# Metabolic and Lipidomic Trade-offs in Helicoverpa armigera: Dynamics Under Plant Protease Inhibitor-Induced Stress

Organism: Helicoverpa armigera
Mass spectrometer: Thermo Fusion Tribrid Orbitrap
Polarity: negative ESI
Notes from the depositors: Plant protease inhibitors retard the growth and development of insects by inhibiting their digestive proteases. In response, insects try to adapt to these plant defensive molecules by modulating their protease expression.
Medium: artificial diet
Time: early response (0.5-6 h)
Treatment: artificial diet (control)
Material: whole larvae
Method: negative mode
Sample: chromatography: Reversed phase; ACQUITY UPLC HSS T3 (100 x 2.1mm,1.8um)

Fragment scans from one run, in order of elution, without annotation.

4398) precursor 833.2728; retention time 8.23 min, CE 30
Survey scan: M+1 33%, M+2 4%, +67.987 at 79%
(809.5689) 7
(561.3235) 30
(493.3354) 100
(457.5507) 5
(407.1227) 5
(265.0922) 5
(239.9404) 5
(238.2240) 5
(148.8878) 5
(148.8585) 9
(148.8501) 10
(148.8427) 15
(148.8347) 27
(148.8262) 16
(148.8185) 13
(148.8108) 9
(133.9196) 5
(112.9852) 9

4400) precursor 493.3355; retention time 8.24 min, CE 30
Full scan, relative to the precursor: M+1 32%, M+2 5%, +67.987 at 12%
(493.3355) 100
(96.9599) 11

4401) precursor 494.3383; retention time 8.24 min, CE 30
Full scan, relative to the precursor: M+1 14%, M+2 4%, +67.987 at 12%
(494.3386) 100
(96.9599) 10

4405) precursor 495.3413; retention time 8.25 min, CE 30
(495.3444) 100
(343.9893) 1
(292.3039) 1
(288.7339) 1
(244.8273) 1
(123.9813) 1
(121.1043) 1
(118.9663) 1
(98.9556) 7
(96.9600) 8

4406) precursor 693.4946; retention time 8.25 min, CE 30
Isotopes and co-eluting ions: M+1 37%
(512.4272) 84
(427.9680) 100
(419.7086) 79
(298.0858) 96
(288.0982) 68
(278.8257) 71
(240.1581) 81
(226.1277) 96
(167.8232) 85
(121.0867) 68
(119.9307) 79
(117.1357) 68
(83.9728) 74
(79.0811) 66

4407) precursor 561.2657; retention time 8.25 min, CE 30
(561.2650) 11
(493.3354) 100
(481.3085) 5
(311.2953) 20
(96.9600) 4

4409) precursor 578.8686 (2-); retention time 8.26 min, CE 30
(744.6843) 5
(625.1575) 5
(580.7925) 5
(493.3356) 22
(491.5258) 5
(413.3112) 5
(358.9485) 5
(322.7036) 5
(306.9183) 30
(248.9601) 17
(238.9314) 100
(200.6836) 5
(180.9728) 11
(173.4912) 37
(173.4816) 13
(170.9441) 27
(112.9852) 19
(102.9566) 63

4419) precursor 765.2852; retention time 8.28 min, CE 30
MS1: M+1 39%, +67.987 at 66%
(699.4704) 3
(632.8231) 3
(626.5446) 3
(561.3218) 16
(493.3354) 100
(456.1749) 4
(405.2390) 4
(298.1036) 3
(221.2165) 4
(216.9859) 3
(143.0840) 3

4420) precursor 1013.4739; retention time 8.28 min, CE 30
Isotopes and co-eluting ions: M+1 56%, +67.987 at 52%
(948.7673) 15
(945.4858) 100
(656.4948) 14
(591.2101) 76
(507.6792) 13
(364.0372) 13
(279.2322) 22
(252.1530) 13
(188.1877) 13
(152.9955) 64
(141.8381) 13
(112.9846) 12
(108.8862) 14

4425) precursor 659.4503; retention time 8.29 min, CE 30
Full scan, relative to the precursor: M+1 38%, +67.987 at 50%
(641.5183) 9
(613.4425) 12
(591.4672) 22
(406.4125) 8
(396.0212) 8
(333.2054) 21
(311.2227) 100
(279.2327) 67
(244.8800) 7
(244.0895) 7
(233.1157) 88
(219.1005) 10
(211.1337) 12
(155.9469) 7
(121.9795) 8
(117.9006) 7
(112.9855) 11
(89.0117) 7

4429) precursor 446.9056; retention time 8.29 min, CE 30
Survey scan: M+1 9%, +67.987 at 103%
(421.3472) 3
(387.1920) 3
(244.7294) 3
(242.9438) 9
(228.8716) 3
(174.9559) 100
(146.9611) 4
(145.8985) 3
(132.9051) 3
(108.8617) 3

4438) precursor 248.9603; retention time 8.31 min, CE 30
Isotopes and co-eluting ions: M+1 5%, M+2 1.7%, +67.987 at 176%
(194.2805) 2
(173.4925) 9
(173.4831) 10
(142.7601) 2
(125.5230) 3
(112.9854) 100
(102.4742) 2
(97.4154) 2
(97.3198) 2
(94.7027) 3
(91.5194) 2
(86.6742) 2

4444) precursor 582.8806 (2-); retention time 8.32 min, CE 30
(1157.3915) 7
(1130.9940) 6
(773.3592) 6
(601.2972) 6
(406.9131) 7
(406.8795) 7
(392.2169) 6
(369.4744) 7
(314.1106) 6
(310.9304) 25
(258.6461) 6
(242.9433) 100
(213.4832) 7
(209.0937) 8
(204.4998) 7
(174.9557) 72
(173.4862) 40
(172.6981) 8

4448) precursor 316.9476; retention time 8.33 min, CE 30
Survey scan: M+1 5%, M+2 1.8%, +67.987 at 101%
(126.9044) 1
(112.9853) 100

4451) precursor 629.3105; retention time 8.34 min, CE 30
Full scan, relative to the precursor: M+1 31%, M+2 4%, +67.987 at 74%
(578.7454) 2
(561.3220) 4
(554.8695) 2
(493.3354) 100
(493.2945) 4
(445.9371) 2
(406.1616) 2
(382.9928) 2
(76.0274) 2

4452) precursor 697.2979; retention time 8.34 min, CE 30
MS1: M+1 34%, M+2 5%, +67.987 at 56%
(561.3217) 6
(535.9828) 3
(493.3356) 100
(363.9933) 3
(270.8321) 2
(250.9811) 2
(249.2564) 3
(206.8442) 3
(200.0222) 3
(149.9120) 2
(105.9419) 2

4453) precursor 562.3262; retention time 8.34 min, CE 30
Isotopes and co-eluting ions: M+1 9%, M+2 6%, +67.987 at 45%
(494.4001) 3
(494.3385) 100
(493.3345) 5
(482.3128) 2
(459.5497) 3
(376.3420) 2
(312.2985) 9
(247.1995) 2
(163.1367) 2
(101.9976) 2
(96.9598) 3
(75.9100) 2

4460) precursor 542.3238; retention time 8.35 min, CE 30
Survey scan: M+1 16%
(542.3233) 100
(477.9899) 6
(468.3893) 7
(403.1489) 5
(326.3153) 26
(325.3126) 15
(287.7201) 5
(239.2840) 5
(159.0571) 5
(89.0392) 5

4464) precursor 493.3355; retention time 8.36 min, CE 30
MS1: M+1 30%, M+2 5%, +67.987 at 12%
(493.3354) 100
(96.9599) 11

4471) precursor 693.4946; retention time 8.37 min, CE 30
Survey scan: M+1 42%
(628.6807) 99
(618.8468) 100
(572.3058) 94
(205.8338) 97
(96.0964) 88

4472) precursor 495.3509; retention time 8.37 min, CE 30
(495.3474) 100
(449.1990) 1
(420.7971) 1
(405.4855) 1
(224.8484) 1
(188.8212) 1
(164.9273) 2
(144.0832) 1
(135.0080) 1
(108.1287) 1
(98.9553) 5
(96.9600) 6
(79.9491) 1

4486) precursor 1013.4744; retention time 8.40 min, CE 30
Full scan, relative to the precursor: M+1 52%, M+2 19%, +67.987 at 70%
(945.4847) 100
(813.6563) 16
(591.2086) 71
(514.1580) 14
(413.6694) 15
(279.2330) 18
(234.0615) 16
(216.0694) 13
(153.8325) 14
(152.9958) 88
(100.1077) 14
(90.9417) 14

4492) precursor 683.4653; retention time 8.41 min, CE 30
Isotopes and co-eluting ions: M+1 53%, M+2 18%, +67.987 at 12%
(631.5322) 76
(592.0558) 69
(415.1947) 63
(377.7896) 70
(350.0931) 64
(277.2162) 100
(240.0766) 62
(222.0740) 66
(199.9278) 63
(145.0612) 77
(121.0209) 58
(83.8981) 56

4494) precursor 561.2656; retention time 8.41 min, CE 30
(561.2686) 9
(532.9631) 1
(493.3357) 100
(493.2937) 3
(481.3101) 3
(396.2390) 2
(311.2951) 15
(282.9242) 2
(151.8422) 2
(148.8628) 2
(148.8557) 3
(148.8484) 4
(148.8405) 4
(148.8326) 8
(148.8246) 4
(148.8170) 4
(140.0822) 2
(96.9596) 5

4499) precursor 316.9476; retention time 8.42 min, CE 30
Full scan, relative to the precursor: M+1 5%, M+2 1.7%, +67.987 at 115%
(112.9854) 100

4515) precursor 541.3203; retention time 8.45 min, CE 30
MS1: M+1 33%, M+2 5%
(541.3201) 100
(491.1400) 3
(430.3724) 3
(344.4105) 3
(325.3110) 43
(78.0035) 3

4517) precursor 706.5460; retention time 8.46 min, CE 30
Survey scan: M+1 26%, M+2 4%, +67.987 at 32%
(706.5447) 100
(688.5343) 11
(424.2897) 26
(423.2866) 15
(410.2873) 9
(282.2525) 15
(281.2491) 12
(196.8804) 9
(166.9455) 7
(160.9029) 8
(145.0616) 17
(127.0510) 21
(120.1493) 7
(82.9953) 9
(79.9949) 7

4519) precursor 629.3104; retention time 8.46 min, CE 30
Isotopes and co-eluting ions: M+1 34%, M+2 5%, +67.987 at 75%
(561.3249) 6
(553.2687) 2
(493.3356) 100
(311.2230) 9
(289.9073) 2
(279.2322) 2
(249.2993) 2
(218.9611) 2
(190.8285) 2

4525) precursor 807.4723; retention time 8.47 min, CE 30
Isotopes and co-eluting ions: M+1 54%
(729.4539) 8
(479.2638) 10
(457.2820) 13
(422.1835) 6
(409.7760) 6
(317.2098) 18
(196.9344) 5
(158.9753) 35
(101.8864) 5
(100.9334) 100
(97.1109) 5
(96.1288) 6

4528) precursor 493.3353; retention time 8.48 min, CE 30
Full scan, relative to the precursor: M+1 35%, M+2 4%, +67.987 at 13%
(493.3355) 100
(96.9599) 11

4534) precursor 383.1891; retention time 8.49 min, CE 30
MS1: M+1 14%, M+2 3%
(383.1893) 90
(365.1789) 7
(355.7947) 2
(339.1996) 29
(334.8957) 2
(321.1888) 10
(305.0116) 2
(289.8674) 2
(253.2536) 4
(224.2566) 2
(207.0321) 2
(184.1132) 2
(120.8727) 2
(116.9283) 100
(100.9335) 24
(99.9256) 11
(84.9385) 23
(77.0600) 2

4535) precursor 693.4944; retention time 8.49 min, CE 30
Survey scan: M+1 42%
(625.1655) 80
(223.9755) 79
(207.8774) 78
(137.9502) 73
(120.0005) 100

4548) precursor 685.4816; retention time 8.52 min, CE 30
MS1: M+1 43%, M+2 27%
(587.8398) 49
(561.1439) 53
(556.0157) 45
(385.9382) 45
(255.2330) 100
(230.9180) 49
(226.9325) 44
(163.8683) 49

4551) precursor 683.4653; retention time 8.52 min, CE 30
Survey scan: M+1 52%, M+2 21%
(479.3191) 100
(238.7960) 41
(221.8718) 47
(211.1486) 49
(174.7887) 49
(109.1120) 42

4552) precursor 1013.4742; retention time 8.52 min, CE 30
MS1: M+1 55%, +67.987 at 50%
(945.4874) 99
(749.9621) 15
(643.2647) 17
(591.2128) 64
(581.4688) 14
(576.1226) 11
(440.3605) 14
(406.0134) 15
(319.9990) 13
(238.1712) 13
(152.9955) 100

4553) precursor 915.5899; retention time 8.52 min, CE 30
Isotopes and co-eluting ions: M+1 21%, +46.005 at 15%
(915.5892) 100
(739.0451) 7
(730.4564) 7
(607.3980) 8
(521.2767) 5
(437.8329) 5
(409.4798) 8
(237.7808) 5
(141.9709) 5
(81.9595) 5

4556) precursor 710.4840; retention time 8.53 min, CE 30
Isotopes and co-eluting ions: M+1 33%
(466.3613) 100
(406.6503) 95
(165.2119) 93
(152.9583) 91

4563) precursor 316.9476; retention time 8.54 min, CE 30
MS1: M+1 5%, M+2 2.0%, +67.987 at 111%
(173.4929) 1
(173.4838) 2
(112.9853) 100

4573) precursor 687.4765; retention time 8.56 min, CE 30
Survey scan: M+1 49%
(551.2972) 26
(547.6772) 25
(545.6422) 19
(493.3353) 100
(407.0959) 22
(407.0645) 23
(255.2326) 50
(218.7718) 23
(157.8634) 19
(148.8544) 17

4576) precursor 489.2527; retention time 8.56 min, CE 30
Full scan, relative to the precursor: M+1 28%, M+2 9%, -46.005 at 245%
(443.2471) 8
(427.2158) 59
(359.1534) 100

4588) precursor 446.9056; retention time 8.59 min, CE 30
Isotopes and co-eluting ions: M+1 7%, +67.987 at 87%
(362.1497) 3
(297.3334) 3
(242.9433) 7
(209.8591) 3
(174.9559) 100
(173.1625) 3
(155.2048) 3
(146.9611) 7
(83.0093) 3
(75.9698) 3

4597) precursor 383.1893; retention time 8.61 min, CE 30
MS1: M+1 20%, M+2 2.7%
(383.1891) 89
(365.1783) 5
(339.1994) 33
(321.1893) 18
(301.9042) 4
(184.9184) 3
(116.9283) 100
(100.9335) 23
(99.9253) 11
(97.9423) 3
(84.9385) 23
(78.0357) 3

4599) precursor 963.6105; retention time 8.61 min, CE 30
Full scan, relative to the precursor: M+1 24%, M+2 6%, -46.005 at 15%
(917.6052) 100
(699.4377) 53
(698.4359) 32
(656.4224) 9
(609.4069) 61
(608.4032) 57
(607.3998) 16
(481.2718) 14
(480.2690) 21
(479.2645) 13
(391.2386) 11
(390.2367) 27
(389.2336) 24
(279.1877) 11
(278.1842) 39
(277.1807) 58
(206.1629) 13
(205.1595) 26

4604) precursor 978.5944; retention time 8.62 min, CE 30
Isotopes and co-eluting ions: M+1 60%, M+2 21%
(951.6155) 50
(729.2628) 48
(706.5475) 100
(640.9398) 37
(455.0273) 41
(418.4440) 48
(374.8481) 38
(115.0097) 36
(81.1087) 34

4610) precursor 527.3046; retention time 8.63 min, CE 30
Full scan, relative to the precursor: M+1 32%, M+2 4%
(527.3046) 100
(483.0037) 2
(471.4856) 2
(463.7746) 2
(447.3480) 2
(397.3124) 2
(344.8951) 3
(311.2953) 41
(254.9155) 4
(238.9310) 2
(236.9126) 2
(190.8467) 1
(180.9728) 2
(158.1394) 1
(144.9560) 1
(112.9852) 2
(102.9564) 3
(79.9569) 2

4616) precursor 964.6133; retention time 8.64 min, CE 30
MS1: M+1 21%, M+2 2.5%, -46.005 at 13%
(918.6086) 100
(700.4430) 25
(699.4373) 29
(668.0225) 14
(610.4089) 29
(609.4071) 53
(608.4028) 45
(481.2713) 16
(480.2686) 23
(406.9915) 15
(391.2396) 22
(390.2366) 16
(389.2319) 22
(388.3346) 13
(279.1866) 23
(278.1838) 24
(277.1804) 32
(206.1620) 13

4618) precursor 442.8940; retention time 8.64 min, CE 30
(427.2157) 45
(359.1533) 100
(238.9309) 2
(170.9438) 2
(112.9852) 7
(102.9566) 27

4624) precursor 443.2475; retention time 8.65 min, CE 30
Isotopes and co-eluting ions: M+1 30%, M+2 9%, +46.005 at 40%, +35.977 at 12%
(427.2158) 48
(359.1534) 100
(159.0846) 1
(102.9566) 4

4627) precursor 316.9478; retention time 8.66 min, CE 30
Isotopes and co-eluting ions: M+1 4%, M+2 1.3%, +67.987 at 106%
(173.4879) 4
(112.9854) 100

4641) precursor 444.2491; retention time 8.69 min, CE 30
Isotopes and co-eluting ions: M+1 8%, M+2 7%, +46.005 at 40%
(428.2179) 58
(427.2163) 2
(360.1549) 100
(359.1534) 23
(159.0844) 1

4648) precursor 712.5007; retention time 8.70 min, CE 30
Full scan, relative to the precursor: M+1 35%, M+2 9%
(702.4380) 89
(322.3376) 74
(297.9918) 77
(287.7123) 72
(279.2317) 100
(250.1125) 73
(107.8527) 80

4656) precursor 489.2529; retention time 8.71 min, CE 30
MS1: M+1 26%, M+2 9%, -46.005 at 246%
(443.2471) 7
(427.2158) 56
(377.1632) 1
(359.1533) 100

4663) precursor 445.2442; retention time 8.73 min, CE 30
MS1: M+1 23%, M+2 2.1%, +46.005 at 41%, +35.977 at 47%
(429.2151) 52
(361.1512) 100
(360.1553) 13
(305.8771) 2
(285.7633) 2
(141.0113) 2
(112.9852) 4
(108.9233) 2
(104.9538) 11

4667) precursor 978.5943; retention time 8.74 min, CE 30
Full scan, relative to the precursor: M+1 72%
(875.9918) 27
(706.5455) 52
(487.5397) 24
(446.2899) 27
(425.9341) 25
(411.0975) 23
(395.2274) 24
(303.3342) 25
(266.9666) 24
(122.8880) 22
(115.1570) 24
(112.9851) 100

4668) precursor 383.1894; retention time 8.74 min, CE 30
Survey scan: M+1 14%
(383.1895) 79
(339.1998) 36
(199.1596) 14
(162.8597) 12
(116.9283) 100
(100.9333) 20

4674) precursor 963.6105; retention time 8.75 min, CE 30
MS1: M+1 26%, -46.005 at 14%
(917.6044) 100
(737.2427) 12
(699.4394) 56
(698.4362) 37
(657.4222) 13
(609.4057) 61
(608.4050) 42
(607.4022) 24
(480.2689) 20
(479.2658) 13
(406.4128) 15
(390.2366) 18
(389.2351) 27
(279.1872) 17
(278.1849) 32
(277.1803) 67
(205.1602) 26
(112.9856) 17

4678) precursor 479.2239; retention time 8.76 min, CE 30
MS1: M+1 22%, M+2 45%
(427.2143) 100
(359.1545) 95
(194.8824) 60
(167.9400) 59
(113.9385) 74
(96.9598) 66

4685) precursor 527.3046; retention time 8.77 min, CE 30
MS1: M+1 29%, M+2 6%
(527.3045) 100
(405.6878) 4
(403.8769) 4
(344.8948) 4
(311.2953) 52
(208.8154) 3
(102.9561) 6

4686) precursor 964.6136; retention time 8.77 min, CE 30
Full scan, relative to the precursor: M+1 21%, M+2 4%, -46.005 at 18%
(918.6110) 48
(890.3184) 22
(813.3029) 24
(740.4460) 26
(709.4304) 28
(609.4042) 25
(351.1042) 22
(347.2692) 22
(314.8781) 21
(148.8605) 23
(148.8532) 34
(148.8455) 46
(148.8385) 80
(148.8298) 100
(148.8221) 47
(148.8149) 38
(148.8071) 25
(124.9762) 21

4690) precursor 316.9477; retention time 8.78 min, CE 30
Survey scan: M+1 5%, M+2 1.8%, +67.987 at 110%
(112.9854) 100

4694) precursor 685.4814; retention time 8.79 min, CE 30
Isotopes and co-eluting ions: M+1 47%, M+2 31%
(416.7188) 88
(276.2180) 83
(270.8337) 91
(241.1890) 100
(146.8349) 90
(137.8247) 89
(93.9437) 74

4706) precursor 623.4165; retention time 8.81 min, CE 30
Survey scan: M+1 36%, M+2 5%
(555.3358) 100
(446.8593) 6
(339.3265) 15
(181.1141) 5
(173.0193) 5
(159.2048) 5
(154.1682) 5
(107.0275) 5
(84.0034) 5

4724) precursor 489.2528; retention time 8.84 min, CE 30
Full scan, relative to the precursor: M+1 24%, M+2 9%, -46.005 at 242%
(443.2468) 6
(427.2158) 57
(359.1533) 100

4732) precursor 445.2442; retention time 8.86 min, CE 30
(429.2153) 59
(361.1513) 100
(360.1550) 19
(340.9069) 4
(172.9405) 5
(161.9274) 4
(154.8217) 4
(129.1108) 5
(118.8728) 4
(112.9854) 7
(104.9536) 27

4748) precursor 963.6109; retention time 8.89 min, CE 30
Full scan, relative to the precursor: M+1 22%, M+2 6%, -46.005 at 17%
(917.6025) 100
(849.4724) 45
(844.6927) 41
(752.8135) 40
(699.4390) 89
(698.4387) 54
(609.4070) 63
(608.4044) 85
(581.5486) 47
(302.1301) 39
(278.1846) 54
(277.1802) 76
(257.8953) 38
(112.9852) 46

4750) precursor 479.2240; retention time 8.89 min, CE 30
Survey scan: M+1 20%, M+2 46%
(413.7486) 21
(387.0771) 18
(356.1007) 17
(182.1689) 20
(148.8710) 20
(148.8552) 31
(148.8477) 52
(148.8399) 59
(148.8312) 100
(148.8230) 54
(148.8157) 35

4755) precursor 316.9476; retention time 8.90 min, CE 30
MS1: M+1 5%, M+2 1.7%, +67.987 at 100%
(112.9854) 100

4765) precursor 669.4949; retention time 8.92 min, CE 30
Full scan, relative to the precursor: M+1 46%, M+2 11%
(502.5359) 100
(442.0131) 77
(434.9313) 76
(397.9534) 92
(214.1441) 82

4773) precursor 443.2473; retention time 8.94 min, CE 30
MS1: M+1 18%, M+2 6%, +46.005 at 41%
(427.2157) 50
(406.8089) 1
(359.1533) 100
(296.6768) 1
(265.7910) 1
(247.2074) 1
(238.9322) 1
(170.9443) 2
(112.9854) 5
(102.9566) 23

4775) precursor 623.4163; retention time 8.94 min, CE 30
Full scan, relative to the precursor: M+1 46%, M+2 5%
(555.3364) 100
(528.7479) 9
(353.0653) 8
(339.3260) 19
(250.9004) 9
(205.0117) 8
(159.9719) 11
(152.0324) 11
(100.0734) 8

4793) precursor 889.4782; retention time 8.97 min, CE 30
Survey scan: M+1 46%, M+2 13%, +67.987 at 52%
(804.7866) 2
(685.5157) 100
(685.4464) 4
(667.5077) 4
(653.9370) 2
(467.1556) 2
(445.2672) 5
(413.2885) 2
(405.9822) 2
(405.8950) 2
(405.2757) 3
(391.8196) 2
(289.9112) 2
(279.2324) 3
(224.0948) 2
(145.0613) 4
(127.0508) 6
(111.0153) 2

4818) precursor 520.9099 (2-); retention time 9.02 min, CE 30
(851.6144) 2
(393.7602) 2
(341.7391) 1
(316.9476) 7
(270.3066) 1
(248.9604) 57
(180.9728) 34
(173.4870) 5
(158.7991) 1
(112.9854) 100
(80.4538) 2

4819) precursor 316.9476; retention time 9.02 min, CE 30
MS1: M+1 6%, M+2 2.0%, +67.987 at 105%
(173.4886) 5
(112.9853) 100

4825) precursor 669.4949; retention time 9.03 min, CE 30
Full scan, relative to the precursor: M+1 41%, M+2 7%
(406.8533) 100
(257.1784) 80
(233.2865) 87
(208.0726) 77
(176.9418) 80
